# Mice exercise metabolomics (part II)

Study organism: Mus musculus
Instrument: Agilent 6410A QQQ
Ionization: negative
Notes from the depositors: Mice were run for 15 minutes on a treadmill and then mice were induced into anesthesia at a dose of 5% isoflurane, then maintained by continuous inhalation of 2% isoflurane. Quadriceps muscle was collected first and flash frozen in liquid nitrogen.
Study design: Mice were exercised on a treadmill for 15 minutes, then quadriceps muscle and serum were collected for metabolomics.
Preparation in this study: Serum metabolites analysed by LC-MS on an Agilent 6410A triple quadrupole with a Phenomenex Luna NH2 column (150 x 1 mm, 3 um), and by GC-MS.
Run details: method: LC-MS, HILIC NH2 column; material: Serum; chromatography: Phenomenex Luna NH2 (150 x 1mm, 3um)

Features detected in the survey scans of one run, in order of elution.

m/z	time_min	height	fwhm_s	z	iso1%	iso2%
277.127	0.12	6.9e2	6	-	-	-
271.088	0.16	1.3e3	9	-	-	-
186.974	0.16	8.5e2	7	-	-	-
261.136	0.17	9.2e2	8	-	-	-
225.079	0.19	1.1e3	11	-	-	-
248.046	0.22	1.3e3	7	-	-	-
121.034	0.26	9.6e2	11	-	-	-
134.897	0.26	8.9e2	22	-	-	-
174.959	0.27	1.3e3	14	-	-	-
267.025	0.27	9.7e2	19	-	-	-
253.218	0.29	7.0e2	15	-	-	-
329.101	0.31	8.1e2	8	-	-	-
487.299	0.31	7.6e2	12	-	-	-
174.061	0.32	9.8e2	30	-	-	-
195.041	0.32	8.2e2	11	-	-	-
286.105	0.37	1.4e3	31	-	-	-
199.171	0.39	1.4e3	23	-	-	-
336.901	0.39	7.3e2	32	-	-	-
230.989	0.46	1.4e3	42	-	-	-
234.006	0.46	1.0e3	26	-	-	-
248.047	0.47	1.4e3	8	-	-	-
326.031	0.47	9.3e2	41	-	-	-
198.957	0.47	7.5e2	23	-	-	-
197.810	0.47	7.3e2	57	-	-	-
130.994	0.49	9.9e2	39	-	-	-
262.073	0.49	6.9e2	10	-	-	-
394.979	0.51	7.5e2	51	-	-	-
265.033	0.52	1.4e3	31	-	-	-
253.024	0.54	8.5e2	11	-	-	-
345.094	0.56	8.3e2	30	-	-	-
265.152	0.57	1.1e3	53	-	-	-
211.070	0.57	9.8e2	13	-	-	-
293.180	0.57	8.7e2	21	-	-	-
173.960	0.59	1.3e3	112	-	-	-
265.036	0.59	1.1e3	7	-	-	-
325.021	0.59	9.2e2	22	-	-	-
194.940	0.61	1.2e3	16	-	-	-
174.958	0.64	1.0e3	7	-	-	-
326.035	0.64	9.8e2	19	-	-	-
330.977	0.64	7.8e2	31	-	-	-
